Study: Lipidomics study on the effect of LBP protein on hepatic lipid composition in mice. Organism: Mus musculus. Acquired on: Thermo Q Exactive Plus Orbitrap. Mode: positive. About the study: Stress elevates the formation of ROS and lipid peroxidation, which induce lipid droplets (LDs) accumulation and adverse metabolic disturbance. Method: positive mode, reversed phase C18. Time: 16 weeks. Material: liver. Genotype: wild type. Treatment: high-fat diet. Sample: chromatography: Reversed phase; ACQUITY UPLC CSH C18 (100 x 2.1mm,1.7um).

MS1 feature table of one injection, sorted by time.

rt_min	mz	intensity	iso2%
2.12	528.3243	1.2e5	-
2.12	564.3187	9.8e4	-
2.12	295.1914	7.6e4	-
2.12	546.4010	7.3e4	-
2.15	314.2786	1.9e5	-
2.15	512.4176	1.7e5	-
2.15	468.3924	1.6e5	-
2.15	281.1758	1.2e5	-
2.15	295.2645	7.9e4	-
2.15	334.2965	7.8e4	-
2.15	332.1716	7.5e4	-
2.17	301.5488	3.1e5	-
2.17	612.3281	1.4e5	-
2.17	243.2886	1.1e5	-
2.19	498.2590	3.1e5	-
2.19	606.3122	1.7e5	-
2.19	436.2841	1.5e5	-
2.19	538.2478	1.2e5	-
2.19	275.2787	9.9e4	-
2.19	373.2968	8.8e4	-
2.19	241.1809	7.0e4	-
2.19	298.2752	6.8e4	-
2.22	242.2853	3.5e5	-
2.22	492.2510	9.7e4	-
2.22	452.3967	8.4e4	-
2.22	364.2625	7.4e4	-
2.22	225.1860	6.7e4	-
2.22	331.0037	5.1e4	-
2.24	881.7607	5.3e5	24
2.24	874.7898	4.9e5	-
2.24	879.7459	4.3e5	-
2.24	877.8090	4.0e5	19
2.24	902.8211	3.2e5	-
2.24	904.8360	2.9e5	-
2.24	376.3203	2.3e5	-
2.24	336.3273	2.2e5	-
2.24	848.7742	1.9e5	-
2.24	853.7290	1.8e5	-
2.24	348.2887	1.8e5	-
2.24	869.7024	1.7e5	-
2.24	872.7744	1.5e5	-
2.24	901.8073	1.5e5	-
2.24	893.7033	1.3e5	-
2.24	877.7331	1.3e5	-
2.24	308.2960	1.3e5	-
2.24	281.2124	1.2e5	-
2.24	329.2701	8.0e4	-
2.24	302.2339	7.6e4	-
2.24	908.7804	7.6e4	-
2.24	371.3650	7.3e4	-
2.24	930.8515	7.3e4	-
2.24	846.7583	6.8e4	-
2.24	236.1687	6.7e4	-
2.24	906.7650	6.4e4	-
2.24	898.7896	6.4e4	-
2.24	569.3456	6.2e4	-
2.24	758.5733	6.0e4	-
2.24	370.2968	5.6e4	-
2.26	618.3648	1.4e5	-
2.26	565.3162	1.3e5	-
2.26	326.3066	1.3e5	-
2.26	228.2697	9.6e4	-
2.26	396.3603	9.4e4	-
2.26	855.7441	8.7e4	-
2.26	230.2490	5.3e4	-
2.26	359.3727	5.2e4	-
2.29	502.2932	6.5e5	-
2.29	352.3224	3.8e5	-
2.29	548.3735	3.4e5	-
2.29	374.3044	2.7e5	-
2.29	342.3103	2.5e5	-
2.29	646.3943	2.4e5	-
2.29	254.2491	1.9e5	-
2.29	600.3543	1.0e5	-
2.29	570.4605	9.6e4	-
2.29	390.2781	9.1e4	-
2.29	318.3015	7.5e4	-
2.29	622.4110	5.7e4	-
2.29	654.2520	5.4e4	-
2.31	524.2752	2.2e5	-
2.31	713.2893	6.7e4	-
2.31	265.1446	6.4e4	-
2.31	655.2565	6.0e4	-
2.31	775.2589	5.7e4	-
2.31	397.3808	5.2e4	-
2.33	645.3024	4.6e5	-
2.33	639.2870	2.5e5	-
2.33	707.2733	1.4e5	-
2.33	564.2636	8.0e4	-
2.33	264.9620	6.7e4	-
2.33	661.2762	6.2e4	-
2.33	743.2694	5.7e4	-
2.33	411.3712	4.8e4	-
2.35	666.4376	2.1e5	-
2.35	586.2455	6.7e4	-
2.35	427.0782	4.6e4	-
2.38	654.4383	5.0e4	-
2.40	526.3166	6.8e5	-
2.40	482.3631	2.9e5	-
2.40	900.8052	1.6e5	-
2.40	548.2973	1.0e5	-
2.42	660.4275	7.7e4	-
2.45	532.3397	1.1e5	-
2.45	695.3958	4.9e4	-
2.47	636.4273	9.2e4	-
2.47	513.3218	6.8e4	-
2.49	332.9494	9.1e4	-
2.49	438.3002	9.1e4	-
2.51	907.7762	1.1e5	-
2.54	508.3791	2.2e5	-
2.56	875.7935	2.7e5	-
2.56	302.2468	1.3e5	-
2.56	928.8363	4.7e4	-
2.58	468.3112	1.7e5	-
2.58	364.2176	8.0e4	-
2.61	672.4257	5.1e4	-
2.63	264.2416	1.3e5	-
2.65	650.4433	7.2e5	9
2.68	261.1327	5.0e4	-
2.77	358.3695	2.2e5	-
2.82	676.4583	7.8e4	-
2.87	428.3755	1.3e5	-
2.87	638.4060	7.4e4	-
2.89	269.2273	6.4e4	-
2.89	489.4004	6.3e4	-
2.89	500.3973	4.7e4	-
2.91	614.3445	4.2e5	-
2.91	321.3277	3.1e5	-
2.91	644.3243	1.5e5	-
2.91	630.3099	1.1e5	-
2.91	608.3940	9.9e4	-
2.91	682.3310	9.6e4	-
2.91	543.3469	9.0e4	-
2.91	524.5885	7.9e4	-
2.91	253.1446	7.1e4	-
2.91	583.4217	6.9e4	-
2.91	646.2821	6.7e4	-
2.91	316.2133	5.5e4	-
2.91	285.1709	5.4e4	-
2.91	244.9993	4.7e4	-
2.93	608.3269	4.8e5	-
2.93	666.3077	1.5e5	-
2.93	744.3014	1.2e5	-
2.93	1069.7219	1.1e5	-
2.93	624.2988	9.9e4	-
2.93	604.3151	7.9e4	-
2.93	687.2849	5.9e4	-
2.93	292.2284	5.8e4	-
2.93	399.3487	5.0e4	-
2.93	584.4761	4.7e4	-
2.93	439.3437	4.7e4	-
2.93	654.2760	4.6e4	-
2.95	411.3964	1.4e5	-
2.95	676.3145	1.1e5	-
2.95	412.3911	1.1e5	-
2.95	413.3867	9.5e4	-
2.95	660.2887	7.8e4	-
2.95	623.2926	7.2e4	-
2.95	592.3494	5.9e4	-
2.95	733.5216	5.6e4	-
2.95	235.1340	5.6e4	-
2.95	214.9186	5.0e4	-
2.95	208.1342	4.7e4	-
2.95	637.3444	4.6e4	-
2.98	354.3380	8.8e5	-
2.98	376.3201	7.9e5	-
2.98	336.3273	5.3e5	-
2.98	399.3961	3.2e5	-
2.98	398.3759	1.7e5	-
2.98	441.4434	9.5e4	-
2.98	455.4590	8.7e4	-
2.98	546.4032	8.1e4	-
2.98	524.4470	7.3e4	-
2.98	300.9175	7.0e4	-
2.98	566.3427	6.6e4	-
2.98	323.2231	5.7e4	-
2.98	298.3480	5.1e4	-
2.98	224.1292	4.9e4	-
2.98	519.4111	4.8e4	-
2.98	305.2490	4.8e4	-
2.98	691.2788	4.8e4	-
2.98	302.1974	4.7e4	-
2.98	283.1764	4.6e4	-
3.00	622.4114	2.1e5	-
3.00	554.1783	2.1e5	36
3.00	260.2385	1.9e5	-
3.00	319.3009	6.9e4	-
3.00	283.1551	6.0e4	-
3.00	272.2596	5.0e4	-
3.00	476.3087	4.8e4	-
3.02	371.1029	1.1e5	-
3.02	342.2651	6.1e4	-
3.02	397.2967	5.7e4	-
3.02	638.5759	5.6e4	-
3.02	488.3611	5.5e4	-
3.02	490.3764	5.3e4	-
3.02	711.5088	5.3e4	-
3.02	313.2024	5.2e4	-
3.02	856.7482	5.0e4	-
3.02	528.4289	4.8e4	-
3.02	215.0925	4.7e4	-
3.05	550.3891	5.0e5	-
3.05	572.3706	4.7e4	-
3.07	296.9722	6.7e4	-
3.07	542.2645	5.9e4	-
3.07	536.2460	5.5e4	-
3.07	277.1812	5.3e4	-
3.09	566.2793	2.4e5	-
3.09	588.2619	2.1e5	-
3.09	656.2493	9.5e4	-
3.09	301.5485	6.0e4	-
3.09	985.6273	5.3e4	-
3.09	724.2372	5.3e4	-
3.11	526.2909	5.6e5	-
3.11	464.3157	1.7e5	-
3.11	963.6451	8.3e4	-
3.11	537.5381	8.2e4	-
3.11	689.4963	7.9e4	-
3.11	583.4474	7.5e4	-
3.11	646.2416	5.1e4	-
3.11	432.2824	4.8e4	-
3.11	284.3323	4.6e4	-
3.11	239.1500	4.6e4	-
3.14	270.3167	6.6e5	-
3.14	304.2624	4.4e5	-
3.14	330.2651	1.7e5	-
3.14	594.2790	1.3e5	-
3.14	327.3385	9.0e4	-
3.14	667.4825	8.5e4	-
3.14	350.2557	8.3e4	-
3.14	624.2594	7.7e4	-
3.14	520.2828	7.6e4	-
3.14	569.4312	6.5e4	-
3.14	906.7645	4.6e4	-
3.16	265.2538	4.0e5	-
3.16	247.2432	1.4e5	-
3.16	434.2212	1.2e5	-
3.16	502.2091	7.4e4	-
3.16	382.2057	6.6e4	-
3.16	407.2601	6.4e4	-
3.18	366.2333	3.2e5	-
3.18	508.3424	1.2e5	-
3.18	623.4563	6.3e4	-
3.18	223.9301	5.7e4	-
3.18	360.2760	5.4e4	-
3.18	358.2603	5.0e4	-
3.18	544.4241	4.6e4	-
3.21	645.4693	7.7e4	-
3.21	354.9336	5.7e4	-
3.25	441.2555	5.5e4	-
3.25	270.2804	4.8e4	-
3.25	312.9444	4.7e4	-
3.27	579.4294	6.4e4	-
3.27	601.4430	6.3e4	-
3.32	878.7336	6.4e4	-
3.32	411.1841	4.7e4	-
3.34	284.2958	7.6e5	-
3.34	228.1971	1.2e5	-
3.34	431.3863	1.1e5	-
3.34	250.1793	5.6e4	-
3.36	893.7044	6.0e4	-
3.36	903.7456	5.9e4	-
3.36	928.8360	5.2e4	-
3.36	851.7149	5.1e4	-
3.39	408.3103	1.0e5	-
3.39	694.4691	7.2e4	-
3.43	298.3118	1.3e5	-
3.46	758.5736	4.9e4	-
3.48	344.2632	5.0e4	-
3.50	510.3949	1.0e5	-
3.55	538.3898	2.7e5	-
3.60	316.0032	6.1e4	-
3.62	466.3319	7.3e4	-
3.64	869.7032	4.9e4	-
3.67	431.3864	1.0e5	-
3.67	408.3103	5.9e4	-
3.67	244.1921	5.4e4	-
3.74	468.3480	4.9e4	-
3.78	298.3119	2.9e5	-
3.78	239.2261	4.6e4	-
3.83	678.4750	2.1e5	21
3.83	758.5742	6.8e4	-
3.85	218.9758	4.9e4	-
4.06	350.8940	1.9e5	-
4.06	298.3119	1.7e5	-
4.08	342.9641	5.0e4	-
4.11	453.2313	5.1e4	-
4.13	548.3968	4.7e4	-
4.15	316.3105	6.4e4	-
4.18	467.4597	8.3e4	-
4.18	533.7211	4.6e4	-
4.20	369.3533	1.0e5	-
4.20	791.5643	7.2e4	-
4.20	552.3126	5.5e4	-
4.20	267.9188	5.2e4	-
4.22	769.5512	9.3e4	-
4.25	519.0454	4.7e4	-
4.27	439.4281	9.3e4	-
4.29	552.4052	6.1e5	6
4.34	747.5381	8.4e4	-
4.36	418.8818	1.2e5	-
4.36	476.3090	4.6e4	-
4.39	628.1983	2.8e5	40
4.39	725.5247	1.3e5	-
4.41	703.5118	1.3e5	-
4.46	874.7902	4.9e5	-
4.46	881.7606	4.4e5	-
4.46	877.8088	4.0e5	-
4.46	879.7457	4.0e5	-
4.46	902.8211	3.2e5	-
4.46	904.8361	2.7e5	-
4.46	760.5877	2.6e5	-
4.46	782.5738	2.2e5	-
4.46	848.7743	1.9e5	-
4.46	895.7189	1.7e5	-
4.46	900.8054	1.4e5	-
4.46	853.7295	1.2e5	-
4.46	877.7316	1.1e5	-
4.46	905.7615	9.5e4	-
4.46	873.7780	9.0e4	-
4.46	906.8455	7.8e4	-
4.48	282.9063	1.2e5	-
4.48	271.9178	6.1e4	-
4.50	806.5595	6.9e4	-
4.52	220.9357	2.5e5	-
4.52	255.9454	1.3e5	-
4.52	366.8666	7.8e4	-
4.52	226.8921	5.4e4	-
4.52	298.8788	5.2e4	-
4.55	681.4986	1.4e5	-
4.57	659.4856	1.6e5	-
4.57	510.3582	1.0e5	-
4.59	332.2938	1.2e5	-
4.59	236.1686	4.8e4	-
4.59	546.4395	4.6e4	-
4.64	637.4723	1.4e5	-
4.73	323.9332	9.2e4	-
4.73	486.8698	4.8e4	-
4.78	593.4456	1.4e5	-
4.78	615.4592	1.2e5	-
4.80	298.3117	5.8e4	-
4.83	294.8798	9.1e4	-
4.87	558.4397	2.0e5	-
4.89	571.4322	9.1e4	-
4.89	336.3275	5.0e4	-
4.92	413.2682	7.0e5	-
4.92	436.3442	3.6e5	-
4.92	492.4072	1.6e5	-
4.92	429.2423	1.5e5	-
4.94	478.3915	2.0e5	-
4.94	435.3241	9.7e4	-
4.96	549.4188	7.2e4	-
4.99	312.3275	8.8e5	-
5.01	533.3846	4.9e4	-
5.05	528.4287	5.7e4	-
5.08	326.3431	1.7e5	-
5.08	527.4054	7.7e4	-
5.15	372.2949	8.1e4	-
5.17	407.3876	2.1e5	-
5.17	505.3926	7.5e4	-
5.21	898.7889	5.7e4	-
5.28	948.7239	5.0e4	-
5.30	925.5247	1.7e5	-
5.30	904.6978	6.7e4	-
5.30	461.3667	5.1e4	-
5.33	947.5066	6.4e4	-
5.42	860.6704	7.4e4	-
5.46	473.3203	9.0e4	-
5.46	574.4410	7.3e4	-
5.46	560.4246	5.0e4	-
5.49	326.3432	4.5e5	-
5.49	816.6447	8.8e4	-
5.55	439.2153	7.0e4	-
5.55	331.1618	5.1e4	-
5.58	614.4872	7.1e4	-
5.60	772.6185	1.2e5	-
5.60	399.3106	6.3e4	-
5.60	239.2260	6.1e4	-
5.60	453.2309	5.6e4	-
5.60	368.4268	4.7e4	-
5.62	340.3590	7.9e4	-
5.62	786.6044	6.0e4	-
5.62	759.5764	4.9e4	-
5.62	880.8335	4.8e4	-
5.65	728.5928	8.7e4	-
5.71	907.7767	9.6e4	-
5.74	824.7737	4.9e4	-
5.76	326.3431	3.4e5	-
5.76	684.5661	8.1e4	-
5.78	495.4910	1.9e5	-
5.78	554.5399	6.5e4	-
5.85	640.5384	7.9e4	-
5.88	838.5637	9.4e4	-
5.90	702.2177	5.4e5	48
5.90	672.5058	6.1e4	-
5.92	729.2286	1.1e5	-
5.92	580.4366	9.9e4	-
5.94	596.5132	6.9e4	-
5.94	647.4537	5.1e4	-
5.94	834.5908	4.6e4	-
